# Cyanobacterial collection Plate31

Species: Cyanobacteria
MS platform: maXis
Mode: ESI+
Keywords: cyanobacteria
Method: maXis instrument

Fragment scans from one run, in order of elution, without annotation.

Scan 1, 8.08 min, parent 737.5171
#m/z	Intensität (%)
121.057	7
163.081	7
221.127	7
286.932	6
307.202	7
326.838	7
337.020	6
337.215	8
385.163	6
435.169	8
437.168	9
542.279	6
665.460	7
701.448	6
707.528	13
708.501	10
715.891	7
717.420	6
733.426	6
735.500	7
735.783	6
737.514	100

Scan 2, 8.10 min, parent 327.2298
#m/z	Intensität (%)
119.088	5
121.101	4
131.086	11
133.099	6
147.015	5
153.068	5
158.107	6
159.116	5
160.880	5
189.156	4
204.900	5
209.138	6
230.248	6
266.251	5
267.207	6
285.275	5
290.187	5
305.954	4
308.881	5
324.691	5
325.271	100
327.229	86

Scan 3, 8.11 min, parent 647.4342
#m/z	Intensität (%)
176.034	5
185.004	6
223.063	5
224.918	6
246.101	5
255.076	6
259.286	5
265.184	5
283.355	5
327.213	9
333.238	7
342.308	6
343.193	100
344.104	5
344.196	28
345.238	5
361.269	5
417.181	5
449.225	5
515.997	5
614.365	6
647.439	5

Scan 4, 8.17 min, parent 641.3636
#m/z	Intensität (%)
153.157	7
261.238	7
263.159	8
309.291	9
327.222	8
327.911	7
333.242	31
334.243	11
334.299	7
336.208	33
337.165	8
337.220	9
338.214	16
343.218	8
351.221	8
369.311	8
386.194	9
430.242	7
459.253	11
561.243	7
569.340	9
641.365	100

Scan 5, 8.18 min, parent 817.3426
#m/z	Intensität (%)
128.953	10
174.088	10
237.117	13
242.159	12
243.945	10
317.177	10
382.234	11
386.191	23
388.187	16
389.215	10
402.261	10
452.149	25
454.139	13
472.232	11
510.244	10
550.521	12
550.740	10
632.863	12
740.204	10
815.182	14
815.338	100
817.340	78

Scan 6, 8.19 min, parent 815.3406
#m/z	Intensität (%)
150.123	7
168.186	8
184.075	7
243.156	8
246.098	7
337.213	9
338.223	7
356.414	9
386.187	18
388.184	12
415.253	7
451.147	7
452.147	18
453.142	7
454.141	14
455.136	7
457.268	8
509.315	7
753.689	8
800.408	11
813.387	7
815.345	100

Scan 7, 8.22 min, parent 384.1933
#m/z	Intensität (%)
115.048	6
119.027	5
123.080	5
129.071	5
159.115	6
183.112	5
201.174	5
265.220	4
272.075	14
273.070	7
282.288	6
304.268	6
311.711	6
317.220	5
320.151	5
321.149	6
325.207	13
327.221	12
328.225	9
341.186	6
343.163	5
384.194	100

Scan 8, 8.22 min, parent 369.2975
#m/z	Intensität (%)
99.051	5
157.123	5
158.100	4
189.162	4
198.120	6
223.129	5
226.896	5
240.174	4
258.089	4
299.193	4
310.149	4
315.270	4
326.259	4
327.229	51
328.231	8
336.194	4
337.209	4
345.244	5
351.695	6
367.205	5
367.251	8
369.297	100

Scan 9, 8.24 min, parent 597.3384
#m/z	Intensität (%)
135.042	3
184.061	3
207.180	3
217.070	3
227.127	3
238.118	4
268.044	3
275.087	2
319.194	9
334.135	3
337.207	6
339.203	3
342.261	3
344.196	3
373.269	3
467.091	3
576.543	3
592.551	3
594.394	3
595.355	3
595.396	3
597.341	100

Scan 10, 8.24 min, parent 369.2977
#m/z	Intensität (%)
57.927	7
109.101	9
119.886	7
149.139	8
157.016	7
174.133	7
181.100	8
188.112	7
284.023	7
288.234	8
309.220	19
320.657	8
325.215	9
327.230	44
328.202	9
328.233	13
329.235	7
345.224	8
367.159	12
367.199	8
367.234	12
369.298	100

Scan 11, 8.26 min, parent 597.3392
#m/z	Intensität (%)
105.046	10
115.054	11
161.140	7
188.183	7
221.221	7
231.067	7
246.091	8
246.132	8
304.188	9
306.887	7
311.289	7
337.211	14
338.204	12
400.124	7
403.879	7
454.162	11
476.298	7
486.204	9
582.579	10
594.388	7
595.357	17
597.340	100

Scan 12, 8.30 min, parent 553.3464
#m/z	Intensität (%)
150.064	25
153.177	35
156.087	29
172.048	24
181.076	25
187.035	24
201.053	24
215.072	25
235.131	37
272.270	27
277.165	33
287.164	27
288.931	25
401.239	29
416.223	27
431.280	42
491.345	100
492.361	31
505.338	25
510.370	26
520.868	30
551.267	88

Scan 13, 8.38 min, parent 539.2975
#m/z	Intensität (%)
91.051	7
141.087	8
172.122	7
188.041	7
204.146	10
227.184	10
229.111	8
237.114	7
242.923	7
243.824	8
265.109	8
278.084	8
362.224	7
371.966	9
389.247	7
428.180	7
456.115	7
482.862	7
495.304	8
496.306	7
536.574	11
539.299	100

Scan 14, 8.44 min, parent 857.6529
#m/z	Intensität (%)
301.212	100
302.215	11
303.217	2
579.435	5
580.443	2
857.658	30

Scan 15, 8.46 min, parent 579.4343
#m/z	Intensität (%)
301.212	100
302.215	19
303.220	2
325.207	5
579.433	77

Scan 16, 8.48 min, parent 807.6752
#m/z	Intensität (%)
72.929	11
145.936	9
194.212	8
295.193	96
296.198	23
301.202	10
313.207	92
314.205	15
331.217	63
332.217	21
386.910	9
427.311	8
514.230	11
526.342	9
549.307	10
551.334	10
551.430	100
552.439	48
553.433	14
555.257	10
569.441	13
570.437	9

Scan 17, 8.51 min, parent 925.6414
#m/z	Intensität (%)
55.030	8
301.213	100
302.215	37
303.151	12
417.235	8
475.267	9
476.264	15
579.436	21
646.520	8
647.408	24
648.393	10
677.985	9
719.692	9
789.974	10
855.422	9
857.654	21
921.452	12
922.010	45
923.025	18
923.538	12
924.031	9
925.638	21

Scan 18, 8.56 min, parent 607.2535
#m/z	Intensität (%)
109.099	6
187.149	8
199.158	7
211.123	7
230.828	8
242.058	7
271.217	7
301.212	14
329.177	8
330.192	8
347.238	7
351.227	100
352.091	7
352.228	51
379.139	7
401.235	7
437.225	7
487.209	8
509.957	7
548.231	7
605.413	7
607.255	18

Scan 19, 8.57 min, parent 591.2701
#m/z	Intensität (%)
214.134	7
242.151	7
295.193	28
296.198	10
313.203	15
314.207	7
331.212	13
386.177	14
431.190	7
447.217	8
461.230	14
487.250	12
489.255	8
505.219	9
506.224	11
531.239	8
532.251	21
533.256	19
534.253	11
551.429	19
552.438	10
591.270	100

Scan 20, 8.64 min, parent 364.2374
#m/z	Intensität (%)
112.075	5
139.027	4
155.052	5
155.828	4
157.096	5
158.960	4
166.993	5
195.098	4
205.077	4
217.900	4
224.021	5
226.943	5
238.065	4
243.004	4
268.255	4
318.135	4
321.141	4
332.696	5
346.681	4
347.252	5
362.234	4
364.238	100

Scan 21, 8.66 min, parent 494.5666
#m/z	Intensität (%)
102.067	7
166.156	7
179.959	7
217.093	9
232.810	9
239.138	8
259.126	7
270.324	8
271.309	12
329.206	9
330.283	8
342.323	7
367.218	14
395.294	7
409.285	7
411.276	7
425.280	8
479.736	7
487.693	8
491.309	10
491.357	8
494.566	100

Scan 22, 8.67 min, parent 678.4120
#m/z	Intensität (%)
148.033	9
249.158	9
251.191	10
263.122	12
296.151	9
313.156	10
366.235	9
377.186	14
387.177	10
415.243	9
427.231	11
458.269	10
472.479	12
497.302	11
540.305	14
541.324	13
610.370	12
660.398	29
661.888	11
675.441	10
676.457	11
678.415	100

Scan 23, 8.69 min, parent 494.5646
#m/z	Intensität (%)
119.088	9
141.052	10
177.092	8
191.113	9
203.053	10
243.138	9
311.311	8
315.168	8
322.353	10
332.686	8
364.953	8
381.271	9
395.267	8
425.265	10
451.169	8
451.782	11
454.233	8
455.258	8
457.234	10
491.292	13
492.320	8
494.564	100

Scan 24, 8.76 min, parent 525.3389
#m/z	Intensität (%)
151.146	3
189.167	3
213.809	4
257.248	3
267.262	3
270.873	4
278.040	4
286.106	3
294.212	3
327.262	3
331.358	3
356.981	3
360.366	3
417.376	3
429.115	4
473.336	3
506.538	3
522.595	7
523.162	3
523.309	5
523.620	3
525.339	100

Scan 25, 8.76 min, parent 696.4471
#m/z	Intensität (%)
137.099	4
163.114	4
169.114	4
245.230	5
301.226	8
337.309	5
355.178	4
357.199	5
360.238	10
381.304	6
398.211	4
403.239	4
565.603	5
617.254	4
627.327	4
637.466	50
638.468	12
639.468	6
693.456	5
694.381	6
694.440	7
696.449	100

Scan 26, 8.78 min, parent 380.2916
#m/z	Intensität (%)
102.949	6
123.069	7
149.813	7
189.827	7
206.010	7
243.199	9
255.194	8
258.860	7
284.174	8
295.191	16
296.188	6
303.227	7
308.878	8
313.200	16
320.158	6
331.217	13
341.256	6
364.952	7
365.329	6
378.183	6
378.334	6
380.292	100

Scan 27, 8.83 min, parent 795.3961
#m/z	Intensität (%)
64.029	5
105.125	5
133.051	6
144.983	6
214.121	11
260.118	5
344.154	7
350.207	7
352.218	8
358.219	5
386.193	19
420.168	7
432.193	7
452.148	6
454.141	9
464.999	5
495.362	6
664.337	5
793.455	8
793.545	8
793.622	5
795.394	100

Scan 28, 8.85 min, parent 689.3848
#m/z	Intensität (%)
155.099	12
281.142	13
301.209	14
313.202	14
313.248	13
325.177	12
341.216	23
353.155	32
354.151	22
373.791	13
379.287	13
432.875	18
561.503	12
607.238	13
671.377	33
672.389	23
685.434	13
686.381	29
686.501	18
687.398	15
687.446	16
689.388	100

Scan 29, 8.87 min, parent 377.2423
#m/z	Intensität (%)
102.028	7
102.091	12
122.058	10
144.091	8
162.144	8
167.036	7
184.986	9
188.112	10
197.157	11
209.052	7
275.174	7
295.188	8
301.215	21
313.204	18
315.217	8
316.249	7
331.213	9
351.228	7
371.229	7
375.178	8
375.229	9
377.243	100

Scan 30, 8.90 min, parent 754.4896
#m/z	Intensität (%)
111.084	1
203.095	1
228.105	1
236.177	1
343.059	1
372.219	1
420.158	1
625.733	1
650.045	1
666.510	1
666.913	1
678.559	1
695.507	43
696.312	1
696.512	19
697.507	8
711.136	1
733.472	1
740.108	1
751.121	1
752.658	1
754.487	100

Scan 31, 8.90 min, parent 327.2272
#m/z	Intensität (%)
109.100	7
111.118	8
129.019	7
133.999	5
167.142	7
178.172	8
197.129	7
200.232	6
206.195	7
242.173	6
247.279	6
248.259	6
266.254	11
267.324	6
277.941	7
283.158	7
284.296	6
285.305	6
310.121	6
325.157	7
325.206	5
327.226	100

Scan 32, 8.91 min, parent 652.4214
#m/z	Intensität (%)
143.087	2
196.953	2
213.068	2
229.134	2
241.124	2
319.186	2
345.156	2
347.211	2
369.267	3
373.218	2
374.214	4
539.648	2
593.350	3
593.437	36
594.444	12
595.445	6
596.354	2
645.866	2
649.357	3
649.450	3
650.421	2
652.419	100

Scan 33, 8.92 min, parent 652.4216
#m/z	Intensität (%)
124.089	2
131.081	2
150.091	2
162.099	2
177.057	2
227.205	2
307.714	2
318.337	2
347.219	2
379.302	2
381.931	2
401.192	2
421.207	2
490.584	2
533.585	2
593.437	34
594.443	16
595.434	6
596.448	2
646.589	2
650.518	2
652.422	100

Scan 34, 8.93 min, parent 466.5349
#m/z	Intensität (%)
97.098	9
157.113	8
167.147	10
190.123	8
196.147	9
227.196	7
233.059	8
287.002	7
321.352	8
328.225	8
333.172	8
336.174	13
339.214	12
368.328	8
385.396	8
398.330	8
399.427	9
424.133	9
428.365	8
461.725	9
463.305	8
466.533	100

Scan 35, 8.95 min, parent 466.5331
#m/z	Intensität (%)
93.073	6
95.052	7
155.186	6
173.128	6
193.149	6
195.142	7
229.120	6
242.285	7
242.840	6
243.299	5
283.711	6
321.208	6
339.231	9
348.266	7
353.298	7
369.655	7
371.832	6
404.793	7
426.152	7
426.518	6
448.227	6
466.534	100

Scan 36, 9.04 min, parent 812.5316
#m/z	Intensität (%)
111.082	2
151.070	2
201.084	3
226.129	4
327.230	2
381.291	2
391.343	2
529.315	2
607.459	2
738.089	2
748.104	2
753.547	45
753.694	2
754.453	2
754.548	19
755.562	9
756.559	4
771.108	2
793.410	2
808.949	2
810.784	3
812.529	100

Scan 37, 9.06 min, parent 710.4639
#m/z	Intensität (%)
139.040	1
147.129	1
178.065	1
301.210	2
310.283	1
326.186	1
348.240	1
390.324	1
398.263	1
553.716	1
565.496	1
619.461	1
622.781	1
630.293	1
651.482	42
652.487	19
653.484	5
653.599	1
654.480	2
667.177	1
707.808	2
710.463	100

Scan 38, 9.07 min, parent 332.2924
#m/z	Intensität (%)
127.102	7
135.077	5
154.040	5
155.188	6
169.197	5
178.052	7
182.155	5
212.148	5
220.222	6
222.980	5
228.235	5
242.220	7
289.195	6
323.819	5
332.292	100

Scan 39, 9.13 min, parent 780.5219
#m/z	Intensität (%)
105.076	10
140.824	6
146.111	6
152.957	7
168.044	6
200.167	7
226.958	6
327.186	6
327.244	7
410.287	7
429.176	7
433.189	6
473.149	7
485.221	6
494.570	6
657.403	7
710.467	7
729.080	6
746.421	6
747.563	6
764.709	6
780.520	100

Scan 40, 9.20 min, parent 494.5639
#m/z	Intensität (%)
110.906	3
135.028	3
219.030	4
220.937	3
242.284	6
257.127	4
269.754	4
271.322	4
278.226	3
285.181	3
304.146	3
357.195	4
363.178	5
383.319	5
407.029	3
411.994	4
431.315	3
434.429	4
438.727	3
457.774	4
475.190	3
494.564	100

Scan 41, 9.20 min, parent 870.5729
#m/z	Intensität (%)
158.967	7
213.048	7
226.947	6
249.120	8
267.047	9
328.219	8
381.301	6
455.193	6
507.304	6
526.397	7
533.250	8
592.263	8
593.277	10
643.456	6
793.300	8
802.486	7
811.582	54
812.596	18
813.604	12
861.496	6
867.575	7
870.567	100

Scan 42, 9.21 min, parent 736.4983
#m/z	Intensität (%)
155.074	5
159.809	5
220.130	4
231.137	6
263.236	5
307.819	5
320.194	5
366.192	4
370.367	4
375.216	4
377.332	6
380.202	5
382.311	16
391.299	5
400.231	5
450.259	5
497.312	5
515.093	5
610.917	5
732.427	5
732.944	4
736.497	100

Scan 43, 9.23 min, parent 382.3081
#m/z	Intensität (%)
50.071	8
137.048	5
145.067	5
145.101	6
161.132	6
172.966	5
183.071	6
185.015	6
185.885	5
269.224	5
273.157	5
279.713	7
295.195	6
298.357	6
299.269	7
304.156	6
312.140	7
342.231	5
360.657	5
361.042	5
379.283	5
382.309	100

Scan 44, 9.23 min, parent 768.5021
#m/z	Intensität (%)
116.846	6
147.121	6
151.112	6
178.921	6
193.096	6
214.173	7
220.940	6
226.952	16
305.095	6
332.914	5
406.354	6
466.525	6
498.877	12
535.578	6
656.618	6
709.522	31
710.520	25
711.530	10
752.399	7
765.445	6
766.517	6
768.497	100

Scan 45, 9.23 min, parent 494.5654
#m/z	Intensität (%)
179.076	4
205.981	5
226.945	4
228.951	4
241.165	4
243.283	4
258.150	4
268.021	4
270.313	5
271.315	7
306.253	4
363.178	4
364.184	7
377.069	4
382.301	7
395.175	4
427.315	4
449.259	4
452.771	5
468.374	5
476.746	4
494.566	100

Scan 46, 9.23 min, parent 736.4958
#m/z	Intensität (%)
189.131	6
200.165	5
326.953	7
327.228	5
353.234	6
372.242	6
382.307	10
388.223	8
451.206	6
466.472	6
547.458	7
560.385	7
563.381	7
595.393	7
625.251	6
677.342	6
696.884	6
726.708	6
733.397	7
733.963	6
734.476	6
736.495	100

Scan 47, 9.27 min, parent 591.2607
#m/z	Intensität (%)
109.103	11
139.073	9
149.130	10
156.134	9
235.124	11
287.171	9
301.204	9
332.196	11
431.949	9
438.930	9
450.311	10
473.235	25
476.210	14
486.198	13
491.225	9
503.243	12
515.248	13
531.228	13
556.309	9
559.231	10
588.395	12
591.262	100

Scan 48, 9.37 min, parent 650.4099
#m/z	Intensität (%)
138.171	4
160.807	5
169.067	4
177.111	4
208.158	5
222.113	4
222.143	6
226.957	5
251.116	4
305.133	5
310.802	4
349.212	4
374.218	7
376.232	8
377.905	4
441.184	4
456.851	5
469.741	4
618.903	4
633.470	4
648.447	100
650.400	9

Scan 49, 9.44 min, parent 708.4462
#m/z	Intensität (%)
128.958	7
173.144	8
309.144	8
317.071	7
329.242	7
356.932	7
379.900	8
393.934	7
417.234	11
430.913	7
466.554	13
474.883	9
505.871	9
513.338	8
519.275	7
537.299	7
639.112	7
651.488	11
672.415	7
697.026	8
705.492	11
708.446	100

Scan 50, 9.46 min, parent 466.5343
#m/z	Intensität (%)
123.115	5
128.962	4
158.967	5
184.885	5
227.037	4
235.105	6
242.278	5
270.314	4
274.184	4
290.821	4
323.198	4
341.195	5
353.815	4
359.248	7
383.231	5
387.212	6
398.243	5
439.789	5
450.995	6
463.772	5
464.471	5
466.534	100

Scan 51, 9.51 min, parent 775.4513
#m/z	Intensität (%)
135.125	14
174.086	10
201.103	11
226.945	18
299.203	10
301.212	12
308.116	14
319.151	13
362.936	11
369.198	10
411.243	10
413.292	11
433.298	10
437.242	10
468.270	10
494.560	11
583.440	12
642.420	11
648.910	11
649.412	10
772.202	10
775.449	100

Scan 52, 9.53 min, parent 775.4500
#m/z	Intensität (%)
145.103	9
148.071	10
158.969	9
171.097	10
179.065	9
220.073	19
226.947	9
323.181	10
360.324	9
367.240	10
368.204	17
387.176	15
401.223	12
432.198	13
449.175	10
449.339	10
469.335	9
584.536	9
593.758	11
629.688	9
726.740	14
775.452	100

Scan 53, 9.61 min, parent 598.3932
#m/z	Intensität (%)
86.080	12
121.099	10
123.076	10
131.080	12
157.103	10
206.127	10
226.944	10
243.138	12
254.892	10
263.127	13
342.196	10
347.227	11
464.883	10
471.210	13
517.332	10
519.031	11
569.364	10
595.472	10
595.922	19
596.421	17
596.606	10
598.400	100

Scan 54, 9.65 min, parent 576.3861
#m/z	Intensität (%)
149.059	10
158.965	12
165.129	11
193.104	9
226.950	12
232.130	10
249.136	10
319.144	9
333.172	11
389.200	9
409.257	9
439.259	10
506.225	10
511.356	10
515.943	12
516.174	10
565.913	12
573.403	9
573.888	10
574.392	17
574.488	12
576.386	100

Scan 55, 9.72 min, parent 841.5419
#m/z	Intensität (%)
151.080	10
163.101	10
168.046	9
226.948	11
233.205	8
245.128	10
320.201	10
326.287	9
329.240	12
330.251	10
343.222	9
343.255	8
361.236	8
399.181	10
547.435	10
572.007	9
583.262	9
634.842	9
704.518	11
777.465	9
838.721	10
841.548	100

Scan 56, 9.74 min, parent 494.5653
#m/z	Intensität (%)
123.073	1
173.136	2
181.851	1
200.163	1
206.931	2
226.957	1
242.286	3
243.292	1
280.788	1
310.170	1
316.706	1
349.790	2
445.983	1
451.320	2
453.148	1
457.778	2
472.708	1
477.993	1
481.742	2
491.303	1
492.557	2
494.564	100

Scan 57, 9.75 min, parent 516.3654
#m/z	Intensität (%)
79.927	11
115.078	9
131.086	11
135.123	9
193.115	8
239.137	11
242.920	10
249.091	8
250.882	10
302.212	9
340.870	9
344.255	8
377.781	10
379.841	10
447.973	9
448.285	9
450.749	13
455.307	8
459.210	9
509.220	12
514.524	9
516.367	100

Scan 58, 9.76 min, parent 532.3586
#m/z	Intensität (%)
166.089	9
171.123	9
196.103	10
239.095	9
245.224	8
276.146	8
309.179	9
310.198	8
329.240	15
330.243	8
355.696	8
440.991	13
459.282	9
463.810	8
465.221	16
479.787	10
493.684	9
513.270	10
521.892	9
529.376	11
530.315	24
532.360	100

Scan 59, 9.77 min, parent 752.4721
#m/z	Intensität (%)
173.073	4
196.117	5
216.142	7
217.145	4
226.105	4
229.071	5
268.190	5
347.176	4
435.886	4
463.249	5
474.492	5
537.346	23
538.344	12
539.332	6
560.442	4
563.356	19
564.359	7
594.383	4
612.526	5
709.374	4
749.497	6
752.474	100

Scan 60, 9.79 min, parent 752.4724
#m/z	Intensität (%)
123.047	4
216.144	8
226.955	10
227.961	4
270.139	5
288.177	4
329.244	4
397.221	7
438.375	4
503.259	5
537.340	25
539.319	5
563.357	19
564.359	8
623.485	5
695.497	4
700.461	5
705.675	4
711.384	5
750.216	5
750.484	6
752.473	100

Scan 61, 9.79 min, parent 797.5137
#m/z	Intensität (%)
161.203	8
184.085	8
197.124	8
219.171	8
253.812	10
320.857	7
329.238	9
363.099	9
389.195	8
437.338	9
441.309	9
442.330	9
463.339	8
543.302	9
548.305	8
597.040	8
763.664	8
779.881	8
782.484	12
793.453	12
793.564	8
797.516	100

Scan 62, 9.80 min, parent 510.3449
#m/z	Intensität (%)
127.154	8
155.101	9
210.092	10
234.044	8
254.145	9
255.171	8
265.190	9
307.170	9
329.166	11
365.115	11
377.223	10
422.131	8
443.201	8
449.816	9
472.180	9
507.386	9
507.886	8
508.297	14
508.443	9
508.535	19
508.578	13
510.343	100

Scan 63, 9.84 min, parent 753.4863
#m/z	Intensität (%)
105.068	5
167.029	4
185.096	5
209.046	4
230.018	4
271.169	6
321.295	4
332.296	4
361.193	5
402.224	4
404.390	4
413.269	5
438.149	4
562.611	4
601.450	7
602.132	5
619.134	4
621.457	4
749.175	5
749.521	5
750.480	6
753.488	100
